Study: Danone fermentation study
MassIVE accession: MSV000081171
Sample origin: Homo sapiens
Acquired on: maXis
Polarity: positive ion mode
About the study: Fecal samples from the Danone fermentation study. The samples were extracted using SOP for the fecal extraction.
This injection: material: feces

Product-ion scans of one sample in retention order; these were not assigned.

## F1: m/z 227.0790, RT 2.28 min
199.0871|100
200.0916|27
105.0325|18
181.0756|16
149.0597|14
181.0467|9
209.0695|9
154.0659|8
195.0296|8
212.1076|7
155.0687|7
213.0453|7
216.0693|7
180.0230|7
208.1338|6
191.1118|6
136.9532|5
182.0820|5
217.0930|5
210.1256|5
133.1012|5
150.9852|5
156.0683|5
201.0369|5
157.0244|5
194.0427|5
219.0868|5
166.0923|4
190.0590|4
153.0381|4
130.0860|4
179.0619|4
221.0491|4
151.0965|3
163.9405|3

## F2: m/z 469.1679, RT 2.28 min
283.1487|100
233.0817|74
181.0480|71
235.0911|69
167.0724|64
213.1058|64
243.1027|58
255.1227|58
257.0677|54
85.0300|51
228.0724|50
368.0573|50
284.1237|47
385.1000|47
159.0130|46
197.0799|46
261.1004|46
342.1050|46
359.0565|44
440.0960|44
264.0837|43
289.1149|43
307.1127|43
371.2263|43
409.1334|43
281.1382|42
284.0460|42
284.1555|42
309.0206|42
380.0121|42
102.0539|40
228.1025|40
277.1654|40
327.0789|40
358.2116|40
165.0508|39

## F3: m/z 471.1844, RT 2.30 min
471.1837|100
234.0851|10
469.1629|6
283.1522|5
227.0977|5
235.0942|4
469.1088|4
249.1187|4
284.1580|4
145.0743|3
431.6731|3
281.1398|3
176.0656|3
259.0796|3
468.6803|3
325.1008|3
243.0698|3
127.0378|3
261.0198|3
160.1142|3
236.8671|3
278.1638|3
329.0584|3
426.1683|3
214.1187|3
243.1460|3
389.0800|3
387.9737|3
119.0875|2
218.0847|2
134.0618|2
137.0936|2
157.0179|2
237.0160|2
294.0650|2
295.1167|2

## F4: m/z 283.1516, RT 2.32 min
283.1515|100
281.1341|12
265.1401|11
177.0692|4
250.1582|3
253.0826|3
151.0377|3
245.0693|3
269.0805|3
246.1210|3
279.0760|3
185.1232|3
153.0613|2
171.1376|2
258.7715|2
187.1022|2
206.0416|2
247.0548|2
262.1016|2
145.0297|2
197.0508|2
197.0698|2
237.1480|2
272.0679|2
96.0825|2
184.1102|2
190.0303|2
192.0271|2
219.1090|2
259.1318|2
267.1581|2
131.0668|2
191.0470|2
224.0479|2
265.0980|2

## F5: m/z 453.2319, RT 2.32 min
453.2337|100
435.2198|22
436.2193|9
224.2358|8
312.0963|8
149.0604|7
451.1091|7
101.8744|7
451.2166|7
207.1356|6
224.1297|6
406.1151|6
318.1188|6
239.0316|6
319.0963|6
390.0749|6
229.0502|6
451.6533|6
437.1833|5
214.0839|5
235.0932|5
374.2430|5
187.0570|5
333.1410|5
409.8718|5
420.0812|5
174.9856|5
160.9912|5
210.0549|5
178.0551|5
199.0247|5
220.0566|5
299.0979|5
140.0688|4
198.0555|4
281.1406|4

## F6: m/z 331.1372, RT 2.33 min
149.0608|100
331.1366|18
329.1579|7
283.0849|7
329.1168|7
124.0364|5
191.0777|5
195.0553|5
151.0212|5
291.0660|5
311.1920|5
123.0459|4
105.0449|4
135.0386|4
158.9987|4
196.0574|4
160.0881|4
209.0842|4
285.0742|4
306.8926|4
196.0881|4
199.0745|4
296.1617|4
238.1428|4
141.0868|4
161.0119|4
169.1292|4
205.0353|4
199.0505|4
165.0901|3
105.0356|3
199.0988|3
89.0568|3
273.1389|3
320.1006|3
150.0629|3

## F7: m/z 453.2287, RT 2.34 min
453.2312|100
435.2222|24
451.2304|13
244.0649|13
379.4316|9
167.0689|9
205.0580|9
105.0388|8
277.1649|7
300.1143|7
331.0429|7
396.4158|7
436.1515|7
188.0689|6
265.1060|6
250.1100|6
261.1371|6
123.0813|6
234.1223|6
336.0721|6
140.0752|6
155.1113|6
302.1327|6
346.9731|6
238.1142|5
434.2569|5
291.1276|5
351.2118|5
126.0917|5
151.1283|5
197.0963|5
284.2536|5
323.0796|5
336.1167|5
438.2271|5
283.1519|5

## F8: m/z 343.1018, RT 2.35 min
163.0760|100
105.0348|43
181.0483|22
164.0767|19
341.1991|13
202.1049|9
343.1048|9
325.0962|8
137.0629|8
239.0533|8
317.1182|8
161.1100|7
283.1069|6
285.2260|6
288.0386|6
252.0413|6
101.0637|6
225.0592|6
263.0662|6
278.0382|6
143.0329|5
178.0594|5
172.0197|5
192.9843|5
95.0850|5
139.0554|4
150.0947|4
178.0766|4
208.9761|4
253.0712|4
183.0661|4
206.0923|4
207.0957|4
81.0740|4
108.9579|4
162.0937|4

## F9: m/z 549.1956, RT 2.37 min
337.1035|100
549.1940|64
338.1073|16
233.0809|14
387.1479|14
526.9827|7
212.1152|6
322.0676|5
237.1028|5
283.1537|5
193.0478|5
219.1095|5
322.1347|4
147.0372|4
365.1410|4
336.1658|4
469.1503|4
277.0331|4
482.1765|4
123.0444|4
132.9682|4
216.8952|4
257.0429|4
381.2359|4
396.6851|4
426.1184|4
529.7614|3
210.0975|3
268.0837|3
413.1331|3
236.1064|3
239.1301|3
261.0724|3
396.0716|3
421.0828|3
455.0511|3

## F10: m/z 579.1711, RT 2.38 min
579.1652|100
267.1568|67
337.1024|53
265.1412|15
268.1631|13
267.0718|12
281.1377|10
480.1408|10
323.1425|9
320.1509|8
577.2308|8
264.0768|7
431.0860|7
443.2091|7
245.0729|7
217.1148|7
257.0651|7
317.1294|7
365.1420|7
337.4094|7
337.0461|6
499.5094|6
147.0483|6
220.9976|6
434.1970|6
559.5246|6
242.1502|6
366.1393|6
222.0751|5
238.1213|5
262.1165|5
325.0695|5
513.1018|5
560.2208|5
250.1184|5
253.0033|5

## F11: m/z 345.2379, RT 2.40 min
163.0737|100
186.1527|73
105.0331|49
345.2369|34
164.0796|24
239.0722|20
139.0359|12
196.1353|9
75.0142|9
283.1707|9
165.0900|8
95.0515|8
283.1066|8
263.1798|8
267.0659|8
285.0675|7
150.0703|7
185.0686|7
223.1026|7
121.0760|7
123.0793|7
177.0919|7
327.0935|7
162.9977|7
164.0413|7
179.0756|7
330.1382|7
251.1116|6
285.1310|6
339.8636|6
190.0849|6
343.1568|6
325.0862|6
253.0779|5
326.1024|5
125.0587|5

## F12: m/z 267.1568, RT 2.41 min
267.1584|100
192.1202|13
127.0793|12
179.0836|11
215.0396|11
223.0772|11
254.0966|10
237.0040|10
245.0755|10
156.0718|9
235.0832|9
240.9848|8
265.1496|8
164.1080|8
252.0799|8
97.0476|8
194.0888|8
265.1068|8
165.1605|7
209.1124|7
137.0237|7
252.1196|7
133.0618|7
152.1440|7
187.0903|7
210.0882|7
221.0813|7
243.0524|7
251.1198|7
146.1010|6
174.1024|6
250.1477|6
203.0321|6
259.1063|6
135.1165|5
243.8290|5

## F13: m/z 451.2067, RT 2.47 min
393.2081|100
421.1831|97
449.1806|77
279.0889|72
347.1526|69
305.0895|65
293.1409|55
167.0746|54
178.9849|54
250.0765|54
203.0358|48
435.1745|48
358.1014|47
237.0291|45
365.0602|45
396.8083|45
405.2137|45
155.0690|42
433.1292|42
207.1187|41
243.0391|41
256.1398|41
296.1240|41
312.1230|41
251.0902|39
293.0363|39
317.1508|39
274.0758|38
216.0591|37
346.0316|37
87.0444|35
163.0415|35
174.0544|35
182.1061|35
208.1102|35
225.1121|35

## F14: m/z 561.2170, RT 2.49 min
337.1048|100
231.0550|40
249.0755|39
387.1350|36
338.1140|29
213.0480|15
193.0829|13
385.1675|13
303.1589|12
323.1418|12
156.0817|11
289.0751|11
320.1551|11
167.0844|11
238.0764|11
251.0633|10
253.0820|10
251.1223|10
346.8164|10
404.1572|10
301.0368|10
388.1376|10
244.0029|9
250.0755|9
527.1866|9
186.0594|9
377.1691|9
429.2546|9
325.1011|9
391.1946|9
449.1812|8
238.0974|8
248.0882|8
283.1115|8
288.1587|8
333.1205|8

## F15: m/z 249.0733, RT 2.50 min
249.0762|100
220.0765|12
122.0530|11
227.1022|9
233.1125|9
189.0951|7
129.0692|7
94.0733|6
157.0959|6
163.0658|6
182.0106|6
95.0842|6
192.0809|6
84.9641|6
186.0076|6
218.0746|6
213.1107|5
214.1098|5
194.0572|5
141.0821|5
149.0977|5
177.1260|5
105.0717|4
186.1375|4
211.0849|4

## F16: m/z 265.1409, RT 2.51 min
265.1426|100
207.1002|54
160.9926|11
208.1006|10
256.0805|9
227.0019|9
226.0815|9
105.0328|8
246.1023|8
249.0802|8
134.1058|8
132.9830|7
231.1433|7
219.0575|7
165.0485|6
137.0881|6
172.0912|6
190.0663|6
191.0664|6
125.0915|6
177.0346|6
116.0614|5
145.0568|5
149.0895|5
176.0471|5
185.0168|5
195.0548|5
197.0097|5
100.0474|5
206.0487|5
237.1393|5
107.0478|5
171.0597|5
120.0799|5
229.1703|5
255.0975|5

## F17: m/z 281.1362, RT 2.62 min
281.1375|100
251.1235|16
105.0311|11
237.0639|9
190.0986|8
139.0368|7
202.1250|7
151.0800|6
177.0720|6
221.0169|6
254.1582|6
167.0653|6
233.1161|6
262.0583|6
193.0843|6
140.0416|6
160.0773|6
246.1479|6
274.0667|6
178.0838|5
229.0649|5
135.0686|5
165.0531|5
103.0373|5
193.1247|5
241.0762|5
244.0704|5
83.0534|5
121.0630|5
144.0558|5
226.1074|5
229.0401|5
244.1368|5
147.1177|4
153.0959|4
263.1368|4

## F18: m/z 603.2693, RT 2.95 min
415.1633|100
263.0804|51
245.0694|41
416.1654|25
227.0593|18
433.1770|6
417.1691|5
246.0699|5
264.0833|4
209.0495|4
281.0924|3
181.0494|2

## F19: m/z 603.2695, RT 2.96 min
415.1635|100
263.0806|43
245.0691|25
416.1650|17
227.0603|11
433.1703|5
246.0703|4
264.0858|4
209.0519|4
181.0508|3
417.1769|3

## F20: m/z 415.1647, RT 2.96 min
415.1642|100
263.0784|87
245.0688|60
227.0576|44
413.2134|10
189.0454|8
246.0718|8
324.1213|7
191.0425|7
209.0473|7
193.8647|7
297.1172|6
203.1204|6
312.6826|6
197.0523|6
211.0276|6
179.0211|5
183.1519|5
288.1184|5
289.1258|5
210.0508|5
234.0782|5
97.9645|5
149.0446|5
398.2266|5
115.0536|5
143.1089|5
184.0438|5
317.1413|5
341.1165|5
184.1267|4
201.0390|4
241.2107|4
245.1367|4
250.1342|4
320.1269|4

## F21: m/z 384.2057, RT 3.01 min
384.2056|100
89.0607|9
133.0879|8
382.1855|6
137.0633|5
366.1624|5
219.1037|5
309.0996|5
382.1365|5
197.0121|4
166.0891|4
224.1135|4
360.6663|4
368.1721|3
118.0665|3
188.0982|3
351.2148|3
126.0662|3
221.1358|3
337.0535|3
268.0914|3
126.0872|3
140.0798|3
288.9436|3
344.7217|3
296.1078|2
363.1916|2
366.2309|2
144.0756|2
180.1051|2
280.1050|2
134.1053|2
155.1009|2
178.0669|2
239.1507|2
300.1620|2

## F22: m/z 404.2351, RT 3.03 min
133.0870|100
89.0598|55
87.0454|41
122.0632|28
175.0961|26
177.1095|25
177.1231|24
125.0559|20
219.1193|18
173.0692|16
131.0488|16
263.1500|16
393.2155|16
229.1501|15
111.0457|15
304.0822|15
207.0900|14
243.0170|14
195.1291|13
250.0042|13
342.2456|13
155.0735|12
233.1279|12
112.0432|12
132.0748|12
178.1241|12
361.2003|12
369.2400|12
387.2963|12
143.0792|11
157.0155|11
188.1043|11
261.1302|11
379.1610|11
275.1221|11
291.2287|11

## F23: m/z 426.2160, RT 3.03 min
426.2169|100
133.0847|18
89.0608|16
423.7036|10
415.2232|9
252.1284|7
424.2079|7
393.2132|6
186.0849|6
347.1356|5
208.1063|5
177.1144|5
224.0666|5
134.0880|5
241.0965|4
271.0981|4
245.1202|4
273.0756|4
374.0794|4
271.1183|4
196.0704|3
215.1192|3
217.1087|3
315.0835|3
182.0652|3
232.1322|3
299.6739|3
287.1376|3
355.0868|3
157.0999|3
194.1071|3
205.9033|3
255.9973|3
307.0870|3
318.1687|3
341.0323|3

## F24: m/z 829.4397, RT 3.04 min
829.4420|100
825.4897|6
155.0799|5
393.1265|4
344.3254|4
517.1287|4
825.2894|4
783.3385|4
284.0596|4
360.0889|4
545.1976|4
196.1172|3
229.0737|3
325.0921|3
168.0442|3
212.1484|3
304.1725|3
459.2520|3
290.0778|3
148.0549|3
716.8637|3
803.8098|3
396.0892|3
425.2231|3
451.2771|3
580.1266|3
630.6240|3
174.0879|3
293.1841|3
512.1584|3
708.3361|3
525.0520|3
769.7281|3
209.0869|2
337.1030|2
410.2283|2

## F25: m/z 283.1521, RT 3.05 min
283.1523|100
265.1274|12
264.1625|7
105.0339|7
234.1088|7
157.0921|6
122.0673|6
133.0672|6
123.0845|6
154.0783|6
195.0802|6
136.0733|6
149.0930|6
221.8816|6
153.0903|5
185.1006|5
242.0431|5
139.0746|5
108.0496|5
151.1042|5
156.0402|5
129.0923|4
193.0692|4
125.0918|4
171.0343|4
220.0259|4
266.0984|4
184.9294|4
227.1135|4
95.0525|4
109.0639|4
155.0651|4
197.0521|4
253.0791|4
259.1219|4
105.0688|4

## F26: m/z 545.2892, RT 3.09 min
337.1046|100
545.2864|74
89.0598|21
542.2825|20
133.0852|17
233.0794|14
542.7806|13
534.2945|13
338.1089|11
534.7961|11
498.4912|8
305.1520|7
261.1296|6
481.2585|5
535.8078|5
195.1180|5
177.1172|4
181.0477|4
437.2381|4
349.1862|3
243.1266|3
543.2839|3
99.0424|3
111.0420|3
327.1559|3
277.0893|3
151.0961|2
134.0919|2
210.1866|2
234.0829|2
87.0434|2
500.6977|2
543.2117|2
107.0707|2
267.0894|2
492.3098|2

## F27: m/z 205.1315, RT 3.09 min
205.1326|100
166.1008|14
165.1110|11
169.0651|9
161.0899|7
164.0458|7
83.0595|7
196.1285|7
141.0789|6
179.0010|6
187.0775|6
194.0442|6
195.0435|5
173.0612|5
149.0267|5
117.0673|4
203.0476|4

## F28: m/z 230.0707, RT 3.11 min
230.0711|100
105.0334|71
215.0232|38
149.0603|29
197.0120|25
150.0641|16
179.0028|16
106.0378|9
160.9922|8
163.0279|8
181.0381|6
225.0644|5
207.0558|5
216.0252|4
77.0394|3
212.1010|3
95.0516|3
145.0159|2
180.0036|2
118.9990|2
198.0179|2
177.0501|2

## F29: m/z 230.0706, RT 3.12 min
230.0702|100
105.0336|70
215.0225|35
197.0135|30
149.0596|29
150.0638|23
179.0020|19
106.0382|10
181.0388|6
207.0550|6
163.0271|6
225.0653|6
160.9924|6
212.1002|5
77.0375|5
216.0282|3
145.0174|3
95.0476|3
198.0162|3
180.0060|2
151.0680|2
105.0075|2

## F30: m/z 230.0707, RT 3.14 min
230.0704|100
105.0336|57
215.0231|31
197.0120|29
149.0601|18
150.0643|16
179.0020|15
181.0376|7
163.0273|7
106.0376|7
160.9935|6
207.0542|6
225.0625|5
212.1002|4
145.0159|3
198.0145|3
216.0263|3
95.0492|3
77.0391|2
151.0647|2
180.0036|2
100.9908|1

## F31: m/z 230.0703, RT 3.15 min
230.0712|100
105.0336|75
215.0229|36
197.0123|24
149.0592|22
150.0633|17
179.0020|14
106.0367|9
160.9902|8
225.0656|6
163.0295|5
145.0189|5
207.0547|4
212.1044|4
95.0493|3
216.0304|3
211.0947|3
198.0110|2
204.0512|2
89.9264|2
137.0187|2

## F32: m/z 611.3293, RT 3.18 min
611.3276|100
608.3193|41
608.8218|27
600.3325|21
609.3251|17
600.8348|16
89.0596|16
133.0846|12
601.3354|9
345.1832|8
609.8273|6
177.1105|5
486.2593|5
305.1536|4
233.0715|4
393.2072|4
261.1306|4
207.0494|3
481.2665|3
180.1005|3
283.0944|3
578.3204|3
287.1565|2
399.0986|2
239.1494|2
399.0727|2
178.9911|2
470.2674|2
199.0643|2
218.1055|2
173.0810|2
295.0618|2
344.1746|2
532.3043|2
589.8477|2
271.1481|2

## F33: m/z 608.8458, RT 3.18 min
600.3351|100
133.0857|31
589.3419|27
600.8326|26
177.1141|24
597.8655|23
89.0603|20
345.1820|18
87.0457|17
349.1795|17
393.2051|14
481.2433|14
601.3460|13
207.0575|13
251.0770|12
602.3485|11
586.3121|11
277.0974|10
383.1581|10
417.0783|10
261.1267|9
243.1210|9
459.2723|9
111.0449|9
598.8584|9
585.5267|8
197.0120|8
470.2603|8
291.1247|7
419.2297|7
607.2518|7
399.0722|7
471.2667|7
327.2058|7
413.1351|7
199.0916|7

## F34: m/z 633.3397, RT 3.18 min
633.3407|100
630.3305|38
630.8327|31
89.0600|20
622.3440|17
421.1471|15
631.3441|11
344.1671|9
229.0742|9
622.8467|9
422.1663|8
247.0911|7
243.1205|7
623.3444|7
133.0853|7
337.1147|6
343.1644|6
437.2339|5
302.0919|5
620.4632|5
608.3224|5
182.0632|5
264.1698|5
481.2665|5
321.1738|5
421.2047|5
341.0796|5
305.1661|5
395.2284|5
252.0851|4
623.8613|4
303.1737|4
391.1872|4
528.5703|4
319.0249|4
319.1710|4

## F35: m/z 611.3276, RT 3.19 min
611.3289|100
608.3179|36
600.3360|26
608.8204|22
89.0601|14
609.3259|13
600.8346|11
133.0856|9
601.3375|6
177.1135|5
305.1624|5
393.2061|3
345.1836|3
349.1836|3
261.1329|3
437.2369|3
239.1476|2
578.3247|2
277.0951|2
601.8469|2
217.1044|2
481.2679|2
199.0953|2
195.1245|2
243.1203|2
111.0451|2
233.0663|2
609.2075|2
486.2519|2
556.8194|2
87.0454|1
609.2363|1
267.1169|1
547.8167|1
180.1003|1
394.2216|1

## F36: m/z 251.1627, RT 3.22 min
251.1617|100
99.0416|11
123.0808|6
137.0213|6
215.0276|6
240.0881|6
104.9160|5
150.0927|5
236.0610|5
161.9925|5
209.0744|4
118.0070|4
232.1308|4
176.1016|3
249.1069|3

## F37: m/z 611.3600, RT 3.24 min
133.0847|100
89.0582|70
177.1125|54
608.3209|48
345.1787|34
239.1492|23
97.0639|17
243.1281|16
206.1153|16
415.2622|16
608.8292|16
375.1923|15
600.8624|15
331.1914|15
261.1379|14
609.3241|13
327.2063|13
590.2516|13
126.0894|13
215.0745|12
546.3197|12
331.1640|12
595.3532|12
608.8760|12
131.0709|11
151.0768|11
184.1052|11
197.0108|11
221.0806|11
470.2606|11
486.2636|11
137.0632|11
307.1083|10
601.8541|10
295.1532|10
459.2722|10

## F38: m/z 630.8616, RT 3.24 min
622.3475|100
622.8544|89
89.0613|66
133.0854|58
177.1144|52
619.8727|35
99.0423|34
437.2347|33
219.1188|32
215.0260|31
221.1366|28
87.0430|27
431.1474|25
623.8541|25
536.3284|25
199.1015|23
349.1859|22
360.2132|22
620.3738|22
233.0666|21
526.2980|21
578.3293|21
623.3578|20
251.0863|19
113.0599|19
337.1008|18
338.1049|18
170.0643|17
525.2845|17
569.3160|17
611.3646|17
257.0653|16
338.1980|16
329.1879|15
620.3148|15
155.0729|15

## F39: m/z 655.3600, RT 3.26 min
655.3534|100
652.3465|23
652.8559|22
644.3586|16
133.0856|13
644.8627|12
653.3487|12
338.1071|11
337.1059|10
89.0600|10
305.1551|6
349.1823|5
177.1139|5
481.2532|4
393.2058|4
437.2302|4
261.1340|3
645.3672|3
445.2308|3
339.1096|3
645.8707|3
653.2906|3
113.0609|2
277.0947|2
482.2724|2
287.1554|2
207.0557|2
591.8322|2
438.2416|2
306.1559|2
221.1368|2
371.2269|2
569.3064|2
365.0177|2
652.7576|2
281.0509|2

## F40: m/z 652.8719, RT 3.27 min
337.1046|100
644.3617|20
338.1092|20
133.0871|10
644.8635|9
645.3646|7
641.8840|6
261.1270|6
339.1108|6
89.0605|5
87.0430|5
437.2349|4
481.2609|4
305.1581|3
525.2830|3
291.1491|3
569.3246|3
272.1581|3
651.2176|3
221.1383|3
294.8660|2
337.1974|2
375.1841|2
81.0349|2
189.0498|2
461.2398|2
177.1128|2
180.1016|2
217.1043|2
303.1353|2
335.1914|2
351.1745|2
